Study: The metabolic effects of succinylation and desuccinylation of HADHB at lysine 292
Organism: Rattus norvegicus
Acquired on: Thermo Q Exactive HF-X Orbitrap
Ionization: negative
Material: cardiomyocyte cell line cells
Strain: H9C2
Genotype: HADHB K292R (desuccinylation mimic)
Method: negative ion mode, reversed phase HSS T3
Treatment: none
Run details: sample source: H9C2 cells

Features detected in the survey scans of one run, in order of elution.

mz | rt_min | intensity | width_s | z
700.5322 | 8.74 | 2.7e6 | 5 | -
793.5024 | 8.74 | 2.5e6 | 2 | -
371.0642 | 8.74 | 2.4e6 | 5 | -
769.5020 | 8.74 | 2.3e6 | 3 | -
762.5148 | 8.74 | 2.2e6 | 8 | -
698.5156 | 8.74 | 2.1e6 | 5 | -
726.5431 | 8.74 | 1.6e6 | 5 | -
379.3198 | 8.74 | 1.5e6 | 8 | -
734.5130 | 8.74 | 1.4e6 | 5 | -
311.2942 | 8.74 | 1.3e6 | 5 | -
472.3475 | 8.74 | 1.2e6 | 4 | -
83.1700 | 8.74 | 1.0e6 | 7 | -
80.2793 | 8.74 | 6.8e5 | 9 | -
283.0292 | 8.75 | 3.9e6 | 2 | -
480.3105 | 8.75 | 3.6e6 | 5 | -
317.9762 | 8.75 | 3.4e6 | 3 | -
843.5926 | 8.75 | 2.7e6 | 5 | -
318.9736 | 8.75 | 2.5e6 | 3 | -
736.5279 | 8.75 | 2.2e6 | 6 | 1
389.2893 | 8.75 | 1.7e6 | 18 | -
725.5321 | 8.75 | 1.7e6 | 5 | -
458.2302 | 8.75 | 1.6e6 | 2 | -
390.2676 | 8.75 | 1.4e6 | 6 | -
156.9118 | 8.75 | 1.4e6 | 3 | -
501.2800 | 8.75 | 9.7e5 | 6 | -
158.9091 | 8.75 | 9.7e5 | 3 | -
410.9341 | 8.76 | 4.9e6 | 3 | -
230.9791 | 8.76 | 4.0e6 | 5 | -
249.9782 | 8.76 | 3.5e6 | 6 | -
269.2490 | 8.76 | 3.3e6 | 13 | -
339.1995 | 8.76 | 3.2e6 | 5 | 1
311.1681 | 8.76 | 2.6e6 | 5 | -
409.9347 | 8.76 | 2.5e6 | 2 | -
582.3747 | 8.76 | 2.3e6 | 5 | -
406.9389 | 8.76 | 1.8e6 | 5 | -
390.9643 | 8.76 | 1.7e6 | 3 | -
374.9896 | 8.76 | 1.7e6 | 2 | -
306.0771 | 8.76 | 1.2e6 | 9 | -
564.2582 | 8.76 | 9.0e5 | 5 | -
104.0342 | 8.76 | 8.0e5 | 18 | -
206.9344 | 8.76 | 7.6e5 | 4 | -
524.3028 | 8.77 | 3.0e6 | 6 | 1
789.6182 | 8.77 | 2.9e6 | 7 | -
687.5463 | 8.77 | 2.7e6 | 7 | 1
868.6107 | 8.77 | 2.7e6 | 7 | -
842.5944 | 8.77 | 2.6e6 | 6 | -
243.0612 | 8.77 | 2.0e6 | 20 | -
778.5623 | 8.77 | 1.6e6 | 6 | -
297.2424 | 8.77 | 1.4e6 | 23 | -
866.5934 | 8.77 | 1.3e6 | 5 | 1
212.9270 | 8.77 | 1.3e6 | 11 | -
744.5534 | 8.77 | 1.2e6 | 5 | -
830.5932 | 8.77 | 1.1e6 | 4 | -
207.9335 | 8.77 | 9.7e5 | 8 | -
738.5149 | 8.77 | 9.6e5 | 5 | -
826.5983 | 8.77 | 7.6e5 | 5 | -
892.6077 | 8.77 | 7.1e5 | 5 | -
450.2994 | 8.77 | 5.4e5 | 5 | -
90.9547 | 8.77 | 5.2e5 | 5 | -
267.9448 | 8.77 | 4.3e5 | 11 | -
271.2277 | 8.77 | 4.1e5 | 12 | -
240.9691 | 8.79 | 1.9e6 | 8 | -
765.5375 | 8.79 | 1.6e6 | 5 | -
759.5626 | 8.79 | 1.2e6 | 6 | -
725.5246 | 8.79 | 8.5e5 | 4 | -
481.3058 | 8.79 | 8.5e5 | 4 | -
461.3682 | 8.79 | 7.6e5 | 8 | -
84.6201 | 8.79 | 5.8e5 | 8 | -
132.0293 | 8.79 | 5.4e5 | 9 | -
113.0538 | 8.79 | 5.2e5 | 22 | -
136.0334 | 8.79 | 4.0e5 | 9 | -
804.5732 | 8.80 | 2.3e6 | 5 | -
522.2846 | 8.80 | 1.0e6 | 7 | -
242.9653 | 8.80 | 9.5e5 | 8 | -
583.3790 | 8.80 | 6.5e5 | 4 | -
824.5738 | 8.80 | 5.6e5 | 5 | -
183.0041 | 8.81 | 2.5e6 | 27 | -
151.0249 | 8.81 | 1.7e6 | 22 | -
164.0710 | 8.81 | 1.5e6 | 24 | -
194.8766 | 8.81 | 1.2e6 | 6 | -
279.2318 | 8.81 | 1.2e6 | 22 | -
314.9457 | 8.81 | 6.3e5 | 22 | -
218.9718 | 8.81 | 6.2e5 | 4 | -
218.9213 | 8.81 | 5.8e5 | 5 | -
244.9648 | 8.81 | 5.0e5 | 7 | -
220.9199 | 8.81 | 4.4e5 | 4 | -
215.0324 | 8.81 | 4.4e5 | 7 | -
346.0562 | 8.82 | 1.6e6 | 10 | -
192.8798 | 8.82 | 9.7e5 | 5 | -
794.5468 | 8.82 | 7.7e5 | 5 | -
196.8748 | 8.82 | 7.1e5 | 7 | -
270.2520 | 8.82 | 6.1e5 | 11 | -
739.5393 | 8.82 | 4.8e5 | 4 | -
315.2544 | 8.82 | 3.8e5 | 7 | -
379.3140 | 8.84 | 1.1e6 | 10 | -
242.0793 | 8.84 | 5.1e5 | 9 | -
160.0604 | 8.84 | 3.4e5 | 6 | -
94.9798 | 8.85 | 2.0e6 | 5 | -
137.9855 | 8.85 | 8.7e5 | 8 | -
168.8357 | 8.85 | 8.3e5 | 7 | -
103.0025 | 8.85 | 4.6e5 | 9 | -
138.9792 | 8.85 | 4.3e5 | 5 | -
187.8840 | 8.85 | 4.1e5 | 4 | -
257.9472 | 8.85 | 4.1e5 | 11 | -
215.0123 | 8.85 | 4.0e5 | 4 | -
142.9894 | 8.85 | 3.7e5 | 5 | -
240.0803 | 8.85 | 3.6e5 | 4 | -
83.0351 | 8.85 | 3.5e5 | 7 | -
164.8349 | 8.86 | 1.9e6 | 25 | -
170.8327 | 8.86 | 1.3e6 | 7 | -
172.8300 | 8.86 | 8.9e5 | 8 | -
323.0275 | 8.86 | 7.0e5 | 19 | -
392.1197 | 8.86 | 6.4e5 | 26 | -
188.8805 | 8.86 | 6.2e5 | 25 | -
380.3194 | 8.86 | 5.7e5 | 17 | -
152.9948 | 8.86 | 3.5e5 | 8 | -
192.9576 | 8.87 | 1.4e6 | 16 | -
294.9807 | 8.87 | 7.8e5 | 16 | -
799.5364 | 8.87 | 5.4e5 | 7 | -
154.9273 | 8.89 | 1.8e6 | 50 | -
154.9739 | 8.89 | 7.2e5 | 16 | -
156.9245 | 8.89 | 6.7e5 | 16 | -
258.9870 | 8.89 | 5.3e5 | 28 | -
194.9552 | 8.89 | 4.8e5 | 17 | -
127.0503 | 8.89 | 4.4e5 | 14 | -
197.8076 | 8.90 | 3.2e6 | 7 | -
195.8101 | 8.90 | 2.7e6 | 6 | -
199.8043 | 8.90 | 1.7e6 | 6 | -
116.9361 | 8.90 | 1.3e6 | 8 | -
179.9089 | 8.90 | 1.3e6 | 6 | -
219.8546 | 8.90 | 1.0e6 | 7 | -
136.8908 | 8.90 | 7.9e5 | 6 | -
257.8189 | 8.90 | 6.9e5 | 7 | -
255.8218 | 8.90 | 6.2e5 | 10 | -
203.8859 | 8.90 | 6.1e5 | 22 | -
201.1130 | 8.90 | 3.4e5 | 13 | -
134.8935 | 8.91 | 2.8e6 | 6 | -
153.8677 | 8.91 | 1.2e6 | 4 | -
221.8523 | 8.91 | 7.9e5 | 10 | -
199.9622 | 8.91 | 6.8e5 | 6 | -
179.8405 | 8.91 | 6.6e5 | 16 | -
141.9355 | 8.91 | 6.5e5 | 7 | -
161.9131 | 8.91 | 6.2e5 | 9 | -
177.8441 | 8.91 | 5.2e5 | 13 | -
118.0400 | 8.91 | 5.1e5 | 5 | -
94.9893 | 8.91 | 3.7e5 | 20 | -
99.9247 | 8.92 | 3.2e6 | 16 | -
177.9116 | 8.92 | 3.0e6 | 7 | -
216.8529 | 8.92 | 1.7e6 | 6 | -
94.9241 | 8.92 | 1.3e6 | 47 | -
198.9310 | 8.92 | 1.0e6 | 7 | -
274.4724 | 8.92 | 7.3e5 | 20 | -
243.8991 | 8.92 | 6.4e5 | 7 | -
217.8534 | 8.92 | 5.8e5 | 5 | -
156.9435 | 8.92 | 4.9e5 | 9 | -
237.9501 | 8.92 | 4.6e5 | 7 | -
274.9171 | 8.92 | 4.3e5 | 6 | -
122.8929 | 8.92 | 3.8e5 | 24 | -
187.0607 | 8.92 | 3.6e5 | 8 | -
118.9257 | 8.94 | 5.1e6 | 21 | -
146.9652 | 8.94 | 4.8e6 | 14 | -
529.9472 | 8.94 | 1.8e6 | 21 | -
225.9333 | 8.94 | 1.0e6 | 29 | -
119.9459 | 8.94 | 9.6e5 | 10 | -
174.8861 | 8.94 | 8.4e5 | 13 | -
611.9477 | 8.94 | 7.3e5 | 18 | -
115.9195 | 8.94 | 6.8e5 | 5 | -
155.8647 | 8.94 | 6.7e5 | 5 | -
283.4689 | 8.94 | 5.6e5 | 15 | -
96.9209 | 8.94 | 3.9e5 | 16 | -
294.4805 | 8.95 | 4.6e6 | 19 | -
196.8939 | 8.95 | 2.6e6 | 31 | -
332.8996 | 8.95 | 1.5e6 | 21 | -
313.4571 | 8.95 | 1.1e6 | 27 | -
312.4640 | 8.95 | 7.0e5 | 24 | -
236.8873 | 8.95 | 4.5e5 | 23 | -
232.8690 | 8.95 | 4.2e5 | 14 | -
414.9037 | 8.95 | 3.6e5 | 6 | -
282.9657 | 8.96 | 3.7e6 | 23 | -
524.9285 | 8.96 | 2.9e6 | 27 | 1
135.9702 | 8.96 | 5.2e5 | 6 | -
273.9759 | 8.96 | 4.7e5 | 22 | -
140.9941 | 8.97 | 1.6e6 | 47 | -
506.9174 | 8.97 | 7.1e5 | 19 | -
563.9489 | 8.97 | 6.7e5 | 27 | -
165.0181 | 8.97 | 6.6e5 | 13 | -
181.9465 | 8.97 | 5.0e5 | 13 | -
183.9222 | 8.97 | 4.1e5 | 10 | -
227.9300 | 8.97 | 3.4e5 | 16 | -
261.9611 | 8.99 | 2.7e6 | 26 | -
290.9332 | 8.99 | 6.8e5 | 25 | -
747.5161 | 8.99 | 5.2e5 | 7 | -
182.0124 | 8.99 | 4.1e5 | 29 | -
191.8544 | 8.99 | 3.9e5 | 16 | -
301.4519 | 8.99 | 3.8e5 | 7 | -
85.0283 | 9.00 | 8.3e5 | 31 | -
301.9433 | 9.00 | 8.0e5 | 9 | -
340.8807 | 9.00 | 4.4e5 | 22 | -
142.9892 | 9.00 | 4.1e5 | 4 | -
242.0792 | 9.00 | 4.1e5 | 22 | -
194.9366 | 9.00 | 3.9e5 | 10 | -
211.9297 | 9.00 | 3.7e5 | 8 | -
184.8853 | 9.01 | 4.0e6 | 29 | -
235.9494 | 9.01 | 1.3e6 | 15 | -
210.8994 | 9.01 | 8.1e5 | 23 | -
422.9319 | 9.01 | 6.5e5 | 20 | -
330.4449 | 9.01 | 5.5e5 | 19 | -
255.0284 | 9.01 | 5.5e5 | 32 | -
262.9591 | 9.01 | 4.4e5 | 16 | -
292.9303 | 9.01 | 3.5e5 | 10 | -
273.4743 | 9.02 | 3.0e6 | 22 | -
186.8822 | 9.02 | 2.7e6 | 28 | -
406.9356 | 9.02 | 1.1e6 | 20 | -
159.8778 | 9.02 | 8.7e5 | 23 | -
224.8389 | 9.02 | 4.9e5 | 24 | -
189.8572 | 9.04 | 2.1e6 | 21 | -
300.4341 | 9.04 | 6.3e5 | 8 | -
268.8685 | 9.04 | 5.3e5 | 19 | -
161.8745 | 9.04 | 4.3e5 | 25 | -
238.9236 | 9.04 | 4.1e5 | 16 | -
215.9813 | 9.04 | 4.0e5 | 32 | -
171.0934 | 9.04 | 3.9e5 | 7 | -
187.8597 | 9.05 | 3.2e6 | 21 | -
292.9136 | 9.05 | 1.2e6 | 22 | -
214.8794 | 9.05 | 1.2e6 | 10 | -
523.9433 | 9.05 | 1.0e6 | 28 | -
525.9376 | 9.05 | 4.8e5 | 10 | -
216.8772 | 9.05 | 4.7e5 | 18 | -
340.4179 | 9.05 | 4.0e5 | 10 | -
260.9727 | 9.05 | 4.0e5 | 38 | -
208.9138 | 9.05 | 4.0e5 | 36 | -
211.9047 | 9.06 | 1.6e6 | 13 | -
188.8619 | 9.06 | 8.8e5 | 32 | -
384.8699 | 9.06 | 6.6e5 | 23 | -
158.8456 | 9.06 | 5.3e5 | 22 | -
234.1578 | 9.06 | 4.2e5 | 17 | -
627.9200 | 9.07 | 8.5e5 | 24 | -
190.9642 | 9.07 | 6.6e5 | 33 | -
213.0173 | 9.07 | 4.9e5 | 27 | -
270.9308 | 9.09 | 1.6e6 | 45 | -
216.9275 | 9.09 | 1.1e6 | 65 | -
310.8345 | 9.09 | 8.6e5 | 26 | -
222.8418 | 9.09 | 6.9e5 | 11 | -
244.8977 | 9.09 | 6.3e5 | 31 | -
213.9024 | 9.09 | 5.0e5 | 16 | -
535.8716 | 9.09 | 4.0e5 | 14 | -
216.9765 | 9.09 | 3.9e5 | 41 | -
336.8943 | 9.09 | 3.9e5 | 9 | -
186.8644 | 9.10 | 2.6e6 | 35 | -
364.9258 | 9.10 | 1.3e6 | 22 | -
312.9628 | 9.10 | 3.7e5 | 10 | -
127.0016 | 9.10 | 3.4e5 | 7 | -
230.8680 | 9.11 | 8.8e5 | 25 | -
576.9062 | 9.11 | 5.7e5 | 5 | -
362.0499 | 9.11 | 3.7e5 | 13 | -
180.0661 | 9.11 | 3.4e5 | 21 | -
138.9978 | 9.12 | 1.5e6 | 38 | -
342.8796 | 9.12 | 4.7e5 | 8 | -
404.8304 | 9.12 | 4.6e5 | 21 | -
142.9895 | 9.12 | 4.4e5 | 26 | -
136.0986 | 9.14 | 3.5e5 | 7 | -
116.9368 | 9.15 | 9.2e5 | 4 | -
144.1098 | 9.16 | 1.6e6 | 39 | -
289.0092 | 9.16 | 1.3e6 | 21 | -
240.9692 | 9.16 | 4.7e5 | 16 | -
382.5498 | 9.16 | 4.3e5 | 12 | -
164.9397 | 9.16 | 4.1e5 | 9 | -
308.9573 | 9.17 | 2.5e6 | 34 | 2
248.8659 | 9.17 | 3.9e5 | 26 | -
186.8557 | 9.17 | 3.4e5 | 9 | -
194.9553 | 9.17 | 3.4e5 | 48 | -
579.0244 | 9.19 | 3.9e5 | 8 | -
307.9575 | 9.20 | 3.8e5 | 7 | -
115.0582 | 9.21 | 3.6e5 | 14 | -
283.4538 | 9.22 | 1.1e6 | 31 | -
252.4900 | 9.22 | 1.1e6 | 42 | -
208.9190 | 9.22 | 3.6e5 | 12 | -
271.9397 | 9.24 | 5.1e5 | 42 | -
392.4158 | 9.24 | 4.9e5 | 18 | -
228.2047 | 9.24 | 4.3e5 | 56 | -
160.1412 | 9.25 | 1.3e6 | 60 | -
576.9136 | 9.25 | 8.7e5 | 17 | -
284.8424 | 9.25 | 7.2e5 | 35 | -
265.9290 | 9.25 | 7.1e5 | 29 | -
92.0242 | 9.25 | 4.5e5 | 10 | -
429.1936 | 9.25 | 3.9e5 | 20 | -
240.9215 | 9.25 | 3.9e5 | 16 | -
151.0045 | 9.25 | 3.8e5 | 19 | -
194.9877 | 9.25 | 3.6e5 | 26 | -
567.9163 | 9.25 | 3.5e5 | 25 | -
158.8455 | 9.25 | 3.4e5 | 13 | -
169.1224 | 9.25 | 3.4e5 | 15 | -
576.9064 | 9.27 | 6.8e5 | 20 | -
116.9371 | 9.31 | 6.1e5 | 7 | -
238.9680 | 9.37 | 4.4e5 | 6 | -
85.0283 | 9.39 | 9.6e5 | 35 | -
372.9877 | 9.39 | 4.4e5 | 35 | -
86.0237 | 9.40 | 9.0e5 | 15 | -
408.9384 | 9.40 | 4.2e5 | 6 | -
618.9217 | 9.40 | 3.6e5 | 8 | -
106.0397 | 9.41 | 2.7e6 | 14 | -
123.0554 | 9.41 | 3.7e5 | 9 | -
91.0291 | 9.42 | 7.1e5 | 15 | -
148.0508 | 9.42 | 3.4e5 | 23 | -
255.0283 | 9.44 | 3.5e5 | 8 | -
92.0105 | 9.45 | 4.7e5 | 5 | -
271.4481 | 9.45 | 3.7e5 | 18 | -
82.0287 | 9.46 | 6.9e5 | 13 | -
177.0912 | 9.49 | 3.8e5 | 59 | -
121.0385 | 9.50 | 4.8e5 | 9 | -
96.9762 | 9.54 | 8.2e5 | 5 | -
576.9137 | 9.60 | 3.7e5 | 4 | -
95.0240 | 9.62 | 1.4e6 | 28 | -
576.9062 | 9.65 | 4.8e5 | 5 | -
198.9582 | 9.71 | 4.0e5 | 41 | -
240.4841 | 9.76 | 5.6e5 | 14 | -
116.9371 | 9.80 | 4.0e5 | 8 | -
90.0267 | 9.82 | 1.4e6 | 56 | -
240.9695 | 9.85 | 1.0e6 | 4 | -
232.9644 | 9.88 | 4.4e5 | 4 | -
